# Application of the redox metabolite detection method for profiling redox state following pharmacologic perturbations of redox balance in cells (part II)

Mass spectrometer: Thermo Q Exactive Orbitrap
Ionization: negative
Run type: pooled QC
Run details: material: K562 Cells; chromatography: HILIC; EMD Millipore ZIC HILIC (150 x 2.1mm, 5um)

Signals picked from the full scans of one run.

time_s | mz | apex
127 | 277.018 | 7.7e4
127 | 701.537 | 7.6e4
127 | 227.129 | 7.2e4
127 | 457.054 | 7.2e4
127 | 228.014 | 6.8e4
127 | 313.120 | 6.7e4
127 | 558.334 | 6.4e4
127 | 454.968 | 5.8e4
128 | 514.285 | 2.0e5
128 | 225.008 | 1.7e5
128 | 289.932 | 1.0e5
129 | 199.985 | 4.5e5
129 | 122.991 | 4.1e5
129 | 110.991 | 1.4e5
129 | 134.895 | 1.4e5
129 | 517.989 | 1.2e5
129 | 894.592 | 1.1e5
129 | 746.516 | 1.0e5
129 | 519.986 | 7.0e4
129 | 277.156 | 6.4e4
129 | 271.155 | 6.0e4
131 | 195.030 | 8.1e5
131 | 171.103 | 7.2e5
131 | 295.898 | 4.4e5
131 | 155.000 | 3.6e5
131 | 268.065 | 3.1e5
131 | 289.923 | 2.9e5
131 | 170.028 | 2.7e5
131 | 155.992 | 2.2e5
131 | 159.103 | 1.7e5
131 | 238.067 | 1.2e5
131 | 297.896 | 1.2e5
131 | 758.576 | 1.2e5
131 | 247.931 | 1.1e5
131 | 375.890 | 1.0e5
131 | 243.172 | 9.4e4
131 | 228.161 | 9.3e4
131 | 250.018 | 8.4e4
131 | 438.992 | 7.9e4
131 | 232.625 | 6.8e4
131 | 263.628 | 6.6e4
131 | 390.171 | 6.5e4
131 | 243.114 | 6.3e4
131 | 513.994 | 6.1e4
133 | 291.920 | 3.1e5
133 | 256.117 | 2.3e5
133 | 231.124 | 1.1e5
133 | 293.918 | 8.4e4
133 | 260.493 | 7.8e4
133 | 236.125 | 7.6e4
134 | 275.964 | 9.8e5
134 | 185.987 | 6.4e5
134 | 372.157 | 3.7e5
134 | 464.302 | 3.1e5
134 | 254.698 | 2.6e5
134 | 145.087 | 2.1e5
134 | 378.242 | 2.0e5
134 | 239.140 | 1.9e5
134 | 349.087 | 1.7e5
134 | 183.103 | 1.4e5
134 | 127.077 | 1.4e5
134 | 273.171 | 1.3e5
134 | 318.986 | 1.2e5
134 | 610.066 | 1.2e5
134 | 269.140 | 9.8e4
134 | 561.971 | 9.6e4
134 | 552.935 | 9.4e4
134 | 449.049 | 7.7e4
134 | 245.933 | 7.5e4
134 | 501.949 | 7.4e4
134 | 313.250 | 7.1e4
134 | 514.673 | 6.3e4
134 | 224.020 | 6.1e4
134 | 315.182 | 6.1e4
134 | 255.631 | 5.8e4
135 | 350.119 | 6.7e5
135 | 499.954 | 3.5e5
135 | 557.083 | 1.3e5
135 | 429.629 | 1.1e5
135 | 272.141 | 1.0e5
135 | 263.577 | 9.4e4
135 | 319.119 | 7.6e4
136 | 236.002 | 9.1e5
136 | 236.093 | 6.6e5
136 | 245.130 | 5.6e5
136 | 129.061 | 4.2e5
136 | 207.012 | 4.0e5
136 | 129.051 | 3.8e5
136 | 174.056 | 3.4e5
136 | 503.982 | 2.6e5
136 | 157.087 | 2.1e5
136 | 239.056 | 2.0e5
136 | 277.029 | 1.9e5
136 | 236.039 | 1.9e5
136 | 408.124 | 1.7e5
136 | 874.623 | 1.7e5
136 | 150.002 | 1.3e5
136 | 241.145 | 1.3e5
136 | 187.098 | 1.3e5
136 | 260.114 | 1.2e5
136 | 548.147 | 1.1e5
136 | 169.087 | 1.1e5
136 | 834.590 | 1.0e5
136 | 344.036 | 1.0e5
136 | 531.086 | 1.0e5
136 | 381.124 | 9.9e4
136 | 228.205 | 9.4e4
136 | 545.974 | 8.6e4
136 | 261.134 | 7.4e4
136 | 302.991 | 7.1e4
136 | 367.213 | 7.0e4
136 | 294.135 | 6.8e4
136 | 225.967 | 6.4e4
136 | 331.188 | 6.3e4
136 | 229.156 | 6.0e4
136 | 501.666 | 5.9e4
136 | 227.093 | 5.9e4
138 | 202.109 | 1.0e6
138 | 192.013 | 8.2e5
138 | 452.096 | 4.4e5
138 | 206.004 | 3.9e5
138 | 515.981 | 1.1e5
138 | 95.014 | 8.7e4
138 | 213.186 | 8.4e4
138 | 309.102 | 6.7e4
138 | 270.044 | 6.0e4
138 | 117.056 | 5.8e4
140 | 141.983 | 9.0e5
140 | 279.992 | 4.0e5
140 | 197.012 | 2.8e5
140 | 126.996 | 2.2e5
140 | 135.057 | 2.0e5
140 | 117.019 | 1.4e5
140 | 199.010 | 1.0e5
140 | 177.092 | 9.3e4
140 | 133.087 | 6.5e4
142 | 165.019 | 3.9e5
142 | 129.061 | 2.9e5
142 | 143.980 | 2.6e5
142 | 138.015 | 2.1e5
142 | 203.112 | 1.2e5
142 | 156.983 | 1.1e5
142 | 514.159 | 1.0e5
142 | 261.150 | 9.9e4
142 | 875.627 | 9.9e4
142 | 149.993 | 9.1e4
142 | 128.072 | 8.7e4
142 | 373.992 | 8.0e4
142 | 153.992 | 7.1e4
144 | 112.052 | 2.2e5
144 | 213.964 | 1.2e5
144 | 209.990 | 1.1e5
144 | 423.965 | 1.0e5
144 | 142.986 | 8.2e4
144 | 128.993 | 7.9e4
144 | 138.986 | 7.8e4
144 | 445.947 | 6.1e4
144 | 425.962 | 6.0e4
144 | 196.984 | 5.9e4
147 | 147.030 | 1.4e5
147 | 203.002 | 1.2e5
147 | 78.011 | 9.2e4
147 | 114.056 | 7.1e4
147 | 200.174 | 6.7e4
149 | 206.082 | 3.2e5
149 | 779.569 | 7.0e4
149 | 149.061 | 6.9e4
149 | 139.023 | 6.1e4
149 | 168.030 | 6.1e4
151 | 172.991 | 8.4e5
151 | 151.040 | 6.0e5
151 | 195.066 | 3.8e5
151 | 122.007 | 2.0e5
151 | 148.988 | 1.3e5
151 | 125.024 | 1.1e5
151 | 832.611 | 8.7e4
151 | 225.077 | 8.4e4
151 | 248.973 | 6.9e4
151 | 198.990 | 6.4e4
151 | 163.062 | 5.8e4
153 | 149.000 | 3.0e5
153 | 136.017 | 1.3e5
153 | 116.960 | 1.2e5
153 | 185.082 | 9.1e4
153 | 122.025 | 6.2e4
153 | 130.017 | 6.0e4
155 | 138.020 | 8.2e5
155 | 121.030 | 6.3e5
155 | 171.012 | 3.8e5
155 | 171.988 | 2.6e5
155 | 200.002 | 2.6e5
155 | 179.000 | 2.4e5
155 | 149.994 | 1.8e5
155 | 182.987 | 1.3e5
155 | 490.882 | 1.2e5
155 | 96.999 | 1.2e5
155 | 164.035 | 8.2e4
155 | 124.994 | 7.1e4
157 | 194.011 | 5.5e5
157 | 131.071 | 3.8e5
157 | 381.982 | 3.3e5
157 | 74.991 | 1.8e5
157 | 182.082 | 1.2e5
157 | 214.049 | 9.1e4
157 | 155.993 | 8.1e4
157 | 92.022 | 8.1e4
157 | 153.979 | 7.7e4
157 | 96.977 | 7.5e4
157 | 245.990 | 7.3e4
157 | 229.959 | 6.4e4
159 | 513.155 | 3.7e5
160 | 165.056 | 1.9e5
160 | 549.951 | 1.3e5
160 | 185.155 | 1.1e5
160 | 717.531 | 9.8e4
160 | 218.985 | 9.6e4
160 | 227.140 | 9.1e4
160 | 389.987 | 7.5e4
160 | 207.139 | 7.3e4
160 | 714.513 | 6.2e4
162 | 195.004 | 2.8e5
162 | 178.984 | 2.5e5
162 | 74.025 | 2.3e5
162 | 83.014 | 2.0e5
162 | 148.988 | 1.4e5
162 | 210.023 | 1.0e5
162 | 241.120 | 9.6e4
162 | 393.042 | 9.5e4
162 | 75.009 | 9.2e4
162 | 162.993 | 8.6e4
162 | 182.010 | 8.3e4
162 | 185.118 | 6.8e4
162 | 294.135 | 6.4e4
162 | 167.005 | 6.1e4
164 | 158.082 | 5.7e5
164 | 118.005 | 2.5e5
164 | 180.996 | 1.6e5
164 | 413.943 | 1.3e5
164 | 121.983 | 1.3e5
164 | 294.179 | 1.1e5
164 | 520.072 | 1.1e5
164 | 380.065 | 9.9e4
164 | 429.023 | 8.1e4
164 | 168.050 | 7.8e4
164 | 531.086 | 6.2e4
164 | 245.990 | 6.0e4
166 | 126.012 | 8.8e5
166 | 81.046 | 7.5e5
166 | 128.035 | 6.7e5
166 | 175.025 | 4.2e5
166 | 296.083 | 3.4e5
166 | 220.065 | 3.1e5
166 | 128.009 | 3.0e5
166 | 96.970 | 1.2e5
166 | 135.045 | 1.1e5
166 | 318.065 | 8.5e4
166 | 84.009 | 8.1e4
166 | 98.025 | 8.0e4
166 | 236.125 | 7.7e4
166 | 253.061 | 6.8e4
166 | 593.172 | 6.6e4
168 | 161.989 | 7.9e5
168 | 72.009 | 4.8e5
168 | 178.983 | 2.5e5
168 | 144.030 | 1.4e5
168 | 161.046 | 7.4e4
168 | 452.969 | 6.4e4
168 | 154.015 | 6.2e4
170 | 179.992 | 2.3e5
170 | 181.991 | 1.8e5
170 | 133.995 | 1.7e5
170 | 170.009 | 1.5e5
170 | 165.992 | 1.2e5
170 | 174.102 | 1.1e5
170 | 384.964 | 9.8e4
170 | 155.000 | 7.3e4
170 | 460.331 | 6.8e4
170 | 273.146 | 6.8e4
170 | 125.024 | 6.2e4
172 | 407.002 | 1.5e5
172 | 209.046 | 1.4e5
172 | 188.939 | 1.1e5
172 | 163.062 | 7.7e4
175 | 128.997 | 4.0e5
175 | 188.986 | 3.8e5
175 | 262.974 | 1.7e5
175 | 284.957 | 1.4e5
175 | 156.067 | 1.4e5
175 | 310.003 | 1.4e5
175 | 469.957 | 1.3e5
175 | 220.019 | 9.6e4
175 | 400.163 | 8.5e4
175 | 221.118 | 7.7e4
175 | 192.013 | 7.3e4
175 | 242.013 | 7.3e4
175 | 139.023 | 7.0e4
175 | 102.056 | 6.5e4
175 | 348.978 | 6.2e4
176 | 324.949 | 8.4e4
177 | 188.093 | 3.2e5
177 | 200.033 | 1.3e5
177 | 148.024 | 1.2e5
177 | 423.124 | 1.1e5
177 | 196.025 | 8.2e4
177 | 167.058 | 8.2e4
177 | 112.986 | 6.7e4
177 | 201.113 | 6.4e4
177 | 199.134 | 6.3e4
178 | 468.954 | 6.5e5
178 | 397.948 | 4.9e5
179 | 122.003 | 5.0e5
179 | 134.061 | 4.1e5
179 | 125.036 | 2.3e5
179 | 122.968 | 1.6e5
179 | 133.087 | 1.2e5
179 | 172.041 | 1.1e5
179 | 273.092 | 9.6e4
179 | 465.073 | 9.3e4
179 | 144.046 | 9.0e4
179 | 244.946 | 8.7e4
179 | 239.060 | 8.7e4
179 | 424.022 | 8.4e4
179 | 297.244 | 8.3e4
179 | 142.051 | 7.2e4
179 | 113.061 | 6.1e4
179 | 91.055 | 6.0e4
181 | 150.002 | 2.6e5
181 | 188.035 | 2.0e5
181 | 219.969 | 1.1e5
181 | 315.079 | 1.0e5
181 | 137.036 | 8.4e4
181 | 157.051 | 7.3e4
181 | 90.971 | 6.5e4
181 | 113.036 | 6.4e4
182 | 442.932 | 1.6e5
183 | 213.186 | 8.2e4
183 | 163.062 | 7.8e4
183 | 111.020 | 7.4e4
183 | 470.949 | 7.2e4
183 | 255.051 | 6.4e4
183 | 169.087 | 6.3e4
183 | 199.098 | 6.2e4
185 | 328.152 | 2.4e5
185 | 130.931 | 2.3e5
185 | 415.008 | 1.7e5
185 | 275.980 | 1.7e5
185 | 123.902 | 1.6e5
185 | 490.882 | 1.3e5
185 | 368.966 | 1.3e5
185 | 165.078 | 1.1e5
185 | 132.930 | 1.0e5
185 | 244.156 | 8.4e4
185 | 320.881 | 7.5e4
185 | 508.893 | 6.8e4
185 | 275.104 | 6.2e4
185 | 200.166 | 6.1e4
185 | 96.977 | 5.8e4
187 | 143.916 | 1.0e5
187 | 224.987 | 9.6e4
187 | 245.093 | 8.7e4
187 | 322.981 | 8.6e4
187 | 434.071 | 7.6e4
187 | 235.134 | 6.6e4
190 | 375.031 | 6.8e5
190 | 100.986 | 3.7e5
190 | 415.024 | 2.0e5
190 | 365.082 | 1.9e5
190 | 198.990 | 1.9e5
190 | 105.936 | 1.6e5
190 | 306.965 | 1.5e5
190 | 521.992 | 1.5e5
190 | 177.092 | 1.1e5
190 | 533.992 | 9.8e4
190 | 298.003 | 9.7e4
190 | 167.005 | 7.6e4
190 | 107.934 | 7.1e4
191 | 322.908 | 6.8e5
192 | 342.097 | 6.4e5
192 | 117.056 | 5.8e5
192 | 189.068 | 2.2e5
192 | 729.090 | 2.1e5
192 | 599.021 | 2.1e5
192 | 168.082 | 1.5e5
192 | 149.993 | 1.2e5
192 | 199.983 | 1.2e5
192 | 639.198 | 8.8e4
192 | 564.138 | 7.5e4
192 | 83.014 | 7.5e4
193 | 353.027 | 2.0e5
193 | 353.032 | 7.3e4
194 | 223.985 | 9.3e5
194 | 448.966 | 5.9e5
194 | 378.988 | 5.6e5
194 | 288.109 | 3.4e5
194 | 127.030 | 3.1e5
194 | 686.208 | 1.5e5
194 | 114.056 | 1.2e5
194 | 74.991 | 1.1e5
194 | 242.176 | 9.4e4
194 | 122.025 | 8.7e4
